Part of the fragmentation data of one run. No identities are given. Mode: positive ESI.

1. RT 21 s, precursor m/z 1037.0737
116.0666 100
117.0682 12
175.1154 20
176.1702 5
622.8263 6
754.6781 5
922.0111 33
922.1197 8
923.0187 9
932.6041 7

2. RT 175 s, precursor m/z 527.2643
80.9396 12
86.0540 21
132.9860 14
155.0768 12
185.1253 17
189.0851 15
243.0381 13
245.1110 22
342.1653 100
343.1706 19

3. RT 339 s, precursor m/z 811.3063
134.9995 5
152.0271 5
240.0289 5
336.9425 4
409.1675 7
425.1337 100
426.1397 20
427.1335 16
698.0222 4
714.9726 4

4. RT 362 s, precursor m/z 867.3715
437.1875 4
453.1656 100
454.1680 30
455.1664 13
456.1712 3

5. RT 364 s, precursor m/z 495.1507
82.0884 17
84.0780 16
119.0812 27
175.0378 16
185.0126 15
330.2259 16
436.1602 14
437.1928 100
438.1985 27
438.2632 13

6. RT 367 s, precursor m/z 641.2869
119.0807 24
167.0385 12
300.1082 100
367.1458 99
368.1496 21
434.1817 47
434.6888 38
435.1917 20
437.1920 24
525.1923 18

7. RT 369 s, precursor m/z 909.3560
367.1479 7
437.1922 100
438.1960 41
439.1871 6
490.1366 7
491.1305 17
492.1343 7
495.1469 25
497.1408 15
499.1615 16

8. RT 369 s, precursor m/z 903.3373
184.0726 13
281.1635 15
437.1898 33
438.1965 16
488.2562 16
489.1341 100
490.1363 48
491.1350 42
507.1488 13
509.1338 16

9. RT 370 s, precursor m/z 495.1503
116.9832 16
123.8964 13
180.1319 14
210.2208 13
233.0460 14
301.1087 17
341.3098 14
406.1988 14
437.1924 100
438.1950 45

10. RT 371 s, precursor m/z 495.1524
131.9884 14
143.0885 18
145.0379 15
153.0314 15
184.0700 31
252.9335 15
380.6632 18
437.1903 100
437.2944 15
438.2002 43

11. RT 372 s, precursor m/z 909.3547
217.9227 14
274.7540 15
293.9528 14
437.1899 100
438.1983 18
491.1424 18
495.1534 15
495.2525 15
624.6894 14
824.9553 15

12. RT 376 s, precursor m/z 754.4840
177.0533 11
244.8862 9
350.8147 13
362.0851 11
371.9372 9
384.3067 15
437.1929 100
438.1924 26
454.1493 9
468.7620 10

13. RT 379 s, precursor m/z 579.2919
104.1008 13
127.0721 13
166.0994 12
247.0588 12
263.2323 15
364.0996 18
437.1945 100
438.1971 12
453.4835 12
459.0844 11

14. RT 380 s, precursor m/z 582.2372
86.0878 12
103.0165 15
119.0816 13
140.0632 15
166.0854 12
279.2370 12
351.6560 13
437.1915 100
438.1929 14
439.1916 25

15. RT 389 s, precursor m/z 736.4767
304.1214 5
322.2722 12
323.1573 15
437.1919 100
438.1954 29
439.2014 5
451.2053 5
457.2328 5
458.2166 4
461.1746 4

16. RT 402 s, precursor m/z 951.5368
104.1011 17
184.0722 32
353.8512 10
476.2719 11
496.3377 100
497.3413 25
498.2532 31
498.3380 12
499.2578 12
518.3232 15

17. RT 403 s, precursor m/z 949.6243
104.1008 8
184.0712 6
201.1382 5
313.2728 7
496.3377 100
497.3436 16
498.2515 5
498.3387 7
518.3198 15
519.3267 7

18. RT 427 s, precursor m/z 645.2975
147.1042 13
209.1330 13
286.9873 95
342.3019 13
365.2312 13
465.2344 100
466.2372 35
550.2999 13
589.4908 14
645.2963 29

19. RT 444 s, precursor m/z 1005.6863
104.1009 11
228.0507 7
365.2349 7
506.3579 8
524.3683 100
525.3706 39
526.2859 8
526.3730 16
546.3521 19
547.3518 9

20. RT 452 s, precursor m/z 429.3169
168.8263 7
184.0674 6
185.1262 7
205.2586 8
265.2650 6
296.2921 8
321.9908 7
324.3295 11
353.2033 8
429.3150 100

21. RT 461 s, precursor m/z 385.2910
98.0575 12
152.0029 13
197.2049 13
226.1366 12
234.1553 13
305.2178 13
324.3222 55
325.3307 18
357.2215 11
385.2930 100

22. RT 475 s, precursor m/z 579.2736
185.0881 9
190.0788 9
215.0734 9
226.0734 8
376.2618 10
437.1956 8
462.9127 9
464.3809 9
561.2557 15
579.2739 100

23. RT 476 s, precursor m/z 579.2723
109.0964 15
135.1105 11
184.0728 14
216.0560 11
380.8532 10
400.2314 13
445.2002 19
489.5030 10
561.2626 20
579.2724 100

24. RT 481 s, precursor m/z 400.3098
133.0571 25
161.1333 28
163.0162 25
186.1120 25
196.9953 23
265.2389 27
290.2053 24
299.2421 30
340.2164 24
400.3156 100

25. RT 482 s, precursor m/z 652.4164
125.0952 14
171.0963 36
172.0966 17
184.0681 24
184.9368 12
341.2953 12
511.3990 100
512.4027 26
513.4014 19
652.4166 13

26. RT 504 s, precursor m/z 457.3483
93.8610 7
106.0347 6
116.1099 6
137.0446 6
144.0795 9
313.2021 10
325.3167 12
438.3395 12
439.3399 7
457.3482 100

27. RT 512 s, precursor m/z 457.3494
127.0746 9
156.0757 6
168.0743 8
174.1424 8
177.1659 7
233.2713 7
257.2549 6
324.2499 7
403.2326 7
457.3488 100

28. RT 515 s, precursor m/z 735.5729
184.0711 38
185.0731 8
205.1389 7
233.1859 7
376.3129 9
379.2818 100
380.2842 27
591.5624 7
679.4152 15
680.4077 13

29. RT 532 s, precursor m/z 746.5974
97.0951 7
184.0694 100
185.0735 16
340.3227 6
590.4817 10
604.5333 7
605.5431 22
606.5498 9
607.5682 7
708.5818 6

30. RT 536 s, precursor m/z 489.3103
101.0746 5
119.0806 5
128.1119 5
241.1980 5
247.2466 5
313.2615 5
334.1957 5
487.3225 5
487.3914 6
489.3118 100

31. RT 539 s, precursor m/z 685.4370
152.0028 13
184.0704 68
185.0698 13
273.1517 16
317.2073 11
318.1642 11
609.4025 10
665.4626 10
683.4515 12
685.4355 100

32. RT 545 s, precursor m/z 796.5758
146.9771 47
184.0703 100
613.4858 29
613.5051 24
615.5304 17
735.5284 22
737.5002 17
738.5000 16
794.6115 25
796.5773 32

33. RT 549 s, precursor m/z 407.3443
120.0763 10
184.0698 100
185.0760 20
264.2658 57
265.2667 26
325.2741 10
332.2160 12
360.3205 11
405.3265 11
407.3465 12

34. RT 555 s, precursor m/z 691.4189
168.0371 10
182.8963 9
184.0711 29
201.0313 8
302.8056 9
371.7532 9
521.1295 9
687.5018 9
689.4421 12
691.4187 100

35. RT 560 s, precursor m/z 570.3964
86.0898 16
101.0647 14
106.0881 16
133.0849 13
187.0737 16
210.0714 15
251.0885 100
252.0941 22
269.1003 35
308.1528 29

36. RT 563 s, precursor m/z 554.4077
98.9802 14
145.0670 14
200.0968 15
208.1322 18
211.0957 14
340.2247 18
380.3884 18
411.3844 100
412.3845 19
551.3518 19

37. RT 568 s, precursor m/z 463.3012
141.0506 13
181.0472 15
203.9872 9
233.1523 8
287.1014 9
326.2962 9
351.1768 35
353.1922 14
407.2280 9
463.2998 100

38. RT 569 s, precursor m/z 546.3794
135.0753 27
137.0556 36
183.0608 100
185.0769 37
207.0618 45
209.0811 27
225.0725 27
281.1352 37
437.2124 27
546.3724 78

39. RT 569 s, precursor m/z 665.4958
264.2635 15
311.2976 17
354.2253 18
409.2515 17
439.2031 24
495.2613 33
496.2662 24
551.3251 19
607.3801 17
665.4956 100

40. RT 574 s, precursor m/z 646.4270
193.0794 21
205.0857 27
234.1445 22
235.1483 30
241.1074 36
249.1573 27
283.1151 61
586.4089 32
644.4133 100
646.4243 99

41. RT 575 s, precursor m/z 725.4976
101.0649 24
184.0718 53
300.1610 39
324.1781 22
329.1490 25
346.1653 48
347.1594 34
364.1755 25
685.4324 100
686.4350 78

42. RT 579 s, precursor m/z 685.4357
183.2057 7
218.1079 8
223.0919 7
280.1518 10
305.1475 9
307.1451 7
552.3286 11
555.3461 8
589.5398 7
685.4354 100

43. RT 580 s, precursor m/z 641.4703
205.0815 14
216.1372 13
223.0927 32
234.1455 33
262.1412 30
278.1376 21
280.1522 100
298.1630 52
320.1483 16
477.3150 13

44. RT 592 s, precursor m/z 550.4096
172.0763 13
175.1095 17
202.1205 43
221.1120 14
248.1252 100
264.2657 57
265.2726 15
266.1353 29
278.2802 12
282.2742 14

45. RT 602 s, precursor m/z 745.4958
184.0696 100
491.3413 13
529.3615 10
604.5279 16
605.5451 35
606.5425 20
664.4789 14
685.4721 34
686.4850 17
745.4937 82

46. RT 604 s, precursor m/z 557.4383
133.0871 8
140.0609 8
151.1438 11
242.9332 11
253.2057 9
273.0336 10
329.1325 9
393.2905 9
451.2939 8
557.4382 100

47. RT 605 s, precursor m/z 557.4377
79.0480 9
133.0804 13
143.0722 9
177.1090 8
253.1587 8
272.1086 8
312.2966 8
339.3002 9
459.2562 8
557.4329 100

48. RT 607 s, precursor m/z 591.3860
167.0658 9
168.0707 11
195.0621 11
213.0727 48
479.2560 18
480.2660 13
481.2792 13
533.3823 11
535.3273 12
591.3854 100

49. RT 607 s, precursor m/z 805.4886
184.0695 54
415.1740 100
471.2344 94
472.2398 47
527.2994 76
528.2999 48
564.2265 21
581.2357 19
637.2925 22
693.3732 15

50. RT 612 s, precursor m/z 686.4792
205.0817 17
223.0930 11
233.0768 27
251.0881 100
252.0924 17
269.0995 39
270.1007 16
290.1344 14
308.1476 15
325.1624 59

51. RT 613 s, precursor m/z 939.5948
132.1004 15
471.2382 19
472.2325 18
527.2979 16
528.2983 18
529.3035 27
694.3495 18
751.4277 19
937.7578 21
939.5919 100

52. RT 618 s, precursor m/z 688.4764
205.0845 12
233.0773 29
251.0884 93
252.0902 13
269.0996 53
519.2870 15
628.4504 24
631.4134 14
686.4568 18
688.4742 100

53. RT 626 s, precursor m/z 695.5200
229.1167 6
246.1461 11
256.1294 11
274.1400 19
284.1232 7
292.1562 8
302.1369 25
320.1486 100
321.1508 23
692.4537 10

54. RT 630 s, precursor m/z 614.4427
187.1087 10
205.1474 12
235.0923 12
239.0889 11
240.0969 10
397.0007 12
457.2974 11
502.3117 51
503.3163 11
614.4372 100

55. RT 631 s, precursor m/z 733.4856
184.0717 22
297.0905 19
561.3412 36
621.3564 34
669.4341 19
673.4673 29
674.4631 17
730.5229 18
731.5563 20
733.4849 100

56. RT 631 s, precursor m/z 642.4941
163.0712 36
181.0488 51
191.0672 18
207.0621 25
209.0791 58
235.0567 32
252.9687 19
253.0687 100
254.0709 38
271.0801 41

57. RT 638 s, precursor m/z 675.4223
96.9759 8
119.0839 15
120.0837 13
141.1619 11
216.0898 9
283.0939 8
335.2129 13
575.4964 8
673.5063 47
675.4225 100

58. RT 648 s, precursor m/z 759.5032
86.0925 8
124.9970 9
184.0700 100
312.1481 9
323.1113 10
498.3276 9
621.4838 14
621.5258 9
719.4648 9
759.5018 24

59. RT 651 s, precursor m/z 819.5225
126.0660 13
137.0542 13
184.0716 21
293.1684 13
379.1747 20
759.4935 18
780.0117 13
816.5627 34
817.5739 55
819.5232 100

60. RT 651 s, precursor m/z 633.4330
87.9723 18
124.0850 11
176.0690 11
233.0209 12
241.0533 11
250.2444 15
521.3113 31
523.3260 15
631.4847 13
633.4370 100

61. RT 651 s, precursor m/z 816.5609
184.0718 100
287.0899 27
305.1001 18
323.1101 43
324.1155 25
333.1702 25
379.1767 36
440.2019 20
759.5013 23
816.5577 95

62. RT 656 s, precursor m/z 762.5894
86.0915 18
101.0636 17
155.0051 18
184.0699 100
210.0509 19
282.1913 17
304.1626 17
323.1118 21
621.4815 23
760.5007 25

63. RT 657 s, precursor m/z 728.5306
233.0768 35
235.0936 23
261.0737 19
279.0841 100
297.0953 71
353.1577 48
409.2216 25
410.2386 17
542.4822 25
543.4826 18

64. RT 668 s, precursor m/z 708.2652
184.0712 17
185.0785 14
436.2783 12
647.4517 14
653.2020 15
654.1981 14
667.2400 100
668.2456 28
669.2386 62
670.2323 22

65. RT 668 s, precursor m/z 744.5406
87.0946 8
181.0491 9
184.0689 24
251.0871 32
252.0923 11
269.1075 17
280.1592 9
288.1142 9
742.5265 32
744.5347 100

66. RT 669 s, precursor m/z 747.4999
205.0805 20
233.0813 16
250.2570 16
251.0891 57
269.1034 17
632.4180 18
684.5190 18
744.5388 62
745.5395 35
747.5010 100

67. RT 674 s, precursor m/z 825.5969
101.0675 100
276.1998 23
295.1187 34
334.1647 40
335.1712 24
352.1809 27
524.3159 24
618.1594 24
666.5490 24
825.5879 50

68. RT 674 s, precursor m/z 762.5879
98.0557 14
101.0688 14
128.0311 15
184.0712 100
185.0747 16
233.1408 16
314.2761 15
326.2828 14
348.9073 15
762.5930 72

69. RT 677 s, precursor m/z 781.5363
95.0841 19
101.0660 100
102.0690 21
184.0702 52
226.9504 18
253.1454 17
568.8529 23
661.6197 26
723.4885 29
777.5370 20

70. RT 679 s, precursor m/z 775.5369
109.0967 15
119.0027 15
184.0674 30
186.0745 25
195.0004 15
211.7692 16
213.1079 15
771.6064 23
773.5403 20
775.5318 100

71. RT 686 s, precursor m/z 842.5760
189.1103 5
243.9662 5
319.1688 8
346.1628 13
347.1614 10
348.1661 5
364.1749 10
615.4964 13
661.4790 6
842.5745 100

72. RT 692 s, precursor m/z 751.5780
274.1401 14
292.1514 11
302.1370 12
320.1449 100
321.1485 21
338.1586 9
688.5081 8
689.5035 8
748.5204 11
749.5370 13

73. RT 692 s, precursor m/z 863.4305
87.0382 13
119.0822 19
124.0820 18
131.0008 12
219.1267 13
221.1412 14
263.2346 13
429.2403 17
661.4670 17
863.4340 100

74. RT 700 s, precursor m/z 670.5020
137.0939 6
141.0795 6
249.1452 11
251.1449 6
273.2184 6
446.2516 11
558.3741 20
558.4481 6
559.3853 11
670.5004 100

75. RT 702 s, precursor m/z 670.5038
132.9249 7
277.0802 9
316.1123 9
334.1247 7
350.9314 7
446.2569 11
558.3775 37
559.3775 10
667.5515 9
670.5005 100

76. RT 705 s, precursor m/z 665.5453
91.0473 9
135.0773 12
174.1214 21
202.1185 11
204.1338 76
205.1402 14
248.1281 21
276.1207 100
277.1220 20
294.1323 24

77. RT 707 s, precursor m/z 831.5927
158.9629 10
184.0670 15
226.9562 9
267.0836 12
285.0898 14
326.0899 10
355.0672 26
382.1440 13
382.1890 9
831.5957 100

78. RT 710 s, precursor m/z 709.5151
101.0645 17
123.0871 14
124.0830 100
125.1120 11
223.1092 9
233.1705 10
305.9402 9
323.1831 8
586.4305 13
706.5202 20

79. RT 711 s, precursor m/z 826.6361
216.9132 16
263.0877 65
267.0813 18
279.0842 16
307.0782 100
308.0851 27
325.0906 59
381.1509 69
382.1551 18
437.2154 29

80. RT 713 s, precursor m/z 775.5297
157.1284 19
184.0692 24
210.0766 20
308.0789 25
340.1612 20
385.1830 20
386.1512 22
663.4014 28
773.5242 26
775.5316 100

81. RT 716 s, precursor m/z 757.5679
125.1323 14
165.0483 13
184.0706 47
185.0669 14
307.0835 18
323.1766 20
355.0602 21
645.4526 15
646.4449 15
757.5690 100

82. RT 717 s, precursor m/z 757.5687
121.0959 12
180.1377 15
184.0698 56
201.1188 13
223.0573 23
293.2244 12
353.1906 13
419.2279 12
437.2869 13
757.5685 100

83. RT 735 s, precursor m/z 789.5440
126.1014 15
158.9630 14
184.0711 55
186.0752 16
233.0906 14
279.0829 25
382.1154 16
437.9017 16
786.5850 17
789.5416 100

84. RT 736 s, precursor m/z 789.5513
87.0387 14
124.0861 14
137.0122 13
184.0705 95
281.0910 13
306.2783 14
730.5263 15
786.5818 30
787.5814 20
789.5499 100

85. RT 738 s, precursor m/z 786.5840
184.0677 92
207.0951 44
235.0959 31
279.0408 27
279.0856 100
297.0938 65
353.1582 34
354.1563 44
784.5657 31
786.5757 85

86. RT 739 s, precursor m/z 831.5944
231.2084 11
245.1790 9
261.0701 8
269.0903 9
279.0803 8
285.0987 22
343.7652 8
355.0601 9
719.4686 10
831.5947 100

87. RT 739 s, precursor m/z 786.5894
184.0706 79
207.0966 23
235.0941 26
279.0852 100
297.0942 28
353.1576 47
672.4384 14
729.5342 15
784.4671 18
786.5858 47

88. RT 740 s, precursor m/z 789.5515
125.0762 6
184.0686 20
185.0759 8
235.0950 12
279.0890 8
353.1606 7
729.5325 8
786.5873 25
787.5901 13
789.5492 100

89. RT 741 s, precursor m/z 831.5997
184.8811 7
192.0613 8
237.1196 7
267.0841 20
289.0736 7
325.0885 8
362.9192 8
382.1561 8
722.4863 7
831.5976 100

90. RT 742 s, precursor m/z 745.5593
104.0015 13
158.9554 14
164.0816 14
195.0055 17
219.0657 14
243.0848 15
371.1626 16
476.8877 15
633.5798 13
745.5553 100

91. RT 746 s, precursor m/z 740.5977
221.0430 47
222.0445 21
226.9484 17
239.0526 100
241.0584 20
257.0630 39
369.1891 14
370.1853 14
633.4272 15
738.5054 16

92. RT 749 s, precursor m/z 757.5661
111.0949 12
160.1107 10
173.1521 12
184.0704 27
233.0171 15
288.1977 11
504.2549 10
530.5655 12
647.4455 13
757.5684 100

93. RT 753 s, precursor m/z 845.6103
281.0045 7
281.0930 8
404.9671 8
706.9131 8
734.4868 8
754.8837 8
789.5482 8
842.6451 22
843.6450 22
845.6113 100

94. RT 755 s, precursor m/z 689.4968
80.9452 17
158.9582 15
241.0672 34
259.0822 16
260.9542 15
297.1281 34
300.1547 13
578.3677 16
633.5057 15
689.4941 100

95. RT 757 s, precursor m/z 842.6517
184.1028 16
207.1006 16
235.0973 29
279.0854 100
297.0970 40
298.1014 18
385.3405 14
409.2170 29
560.4975 18
842.6478 40

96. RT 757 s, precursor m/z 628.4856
141.1856 13
162.0457 15
218.9192 13
226.9489 14
231.1236 15
314.2797 15
355.1399 14
560.4993 100
561.5076 50
562.5025 23

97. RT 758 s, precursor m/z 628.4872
158.9578 9
205.0987 8
215.1230 8
226.9470 9
228.0324 7
453.7202 8
542.4808 8
560.5003 100
561.5040 25
562.5026 12

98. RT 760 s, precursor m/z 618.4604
197.1125 13
241.0927 12
256.2383 12
260.0071 11
286.0110 12
445.2029 11
458.2072 13
560.4965 100
561.5051 71
562.5153 27

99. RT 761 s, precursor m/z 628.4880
198.0128 4
216.9138 4
286.9944 4
355.0649 4
486.6582 4
560.5023 100
561.5043 46
562.5049 10
583.4639 4
626.5305 4

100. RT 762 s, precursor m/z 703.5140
184.0706 97
185.1133 11
211.0122 11
241.2449 11
253.0666 12
290.1725 11
560.4938 34
634.5079 13
635.1490 11
703.5139 100

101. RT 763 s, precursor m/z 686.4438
179.0645 7
221.1339 6
222.1342 6
254.0801 6
336.3797 6
432.1603 6
560.3192 6
560.4993 100
561.5031 26
562.5050 12

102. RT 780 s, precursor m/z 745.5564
112.0818 19
124.0848 19
226.9535 31
234.0246 23
464.2961 20
559.6075 20
633.4351 29
663.4656 21
685.4292 32
745.5527 100

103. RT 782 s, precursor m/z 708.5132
495.2649 49
496.2690 20
551.3295 100
552.3341 44
607.3883 76
608.3947 45
663.4562 74
664.4600 39
665.4520 15
705.5242 12

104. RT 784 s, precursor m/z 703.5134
184.0711 100
185.0837 8
322.1673 11
495.2621 11
551.3247 14
591.3849 18
607.3925 11
663.4525 29
701.4096 13
703.5104 40

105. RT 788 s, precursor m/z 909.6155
124.0818 38
125.0824 6
247.1636 100
248.1665 18
249.1595 9
416.9103 7
491.9605 6
685.4320 9
739.4987 7
820.7357 6

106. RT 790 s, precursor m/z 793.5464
130.0934 84
130.1541 30
184.0698 100
186.0773 37
265.2528 22
666.4857 43
667.4832 32
679.5767 24
725.5607 70
726.5740 31

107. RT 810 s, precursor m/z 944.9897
181.9430 39
289.9313 52
353.9190 50
544.1638 34
656.6487 33
704.6460 33
760.7212 42
806.7406 37
833.6229 34
944.9985 100

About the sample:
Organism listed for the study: Homo sapiens
Mass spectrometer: maXis
Study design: Cultured microbial communities from cystic fibrosis sputum were grown in tubes and sectioned along an oxygen gradient. Tubes were treated with antibiotics (tobramycin) or left untreated, and sections were profiled by LC-MS.
Preparation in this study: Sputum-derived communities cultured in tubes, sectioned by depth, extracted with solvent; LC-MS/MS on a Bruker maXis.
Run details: treatment: untreated; material: sputum culture section
Study: 3D WinCF Tubes
MassIVE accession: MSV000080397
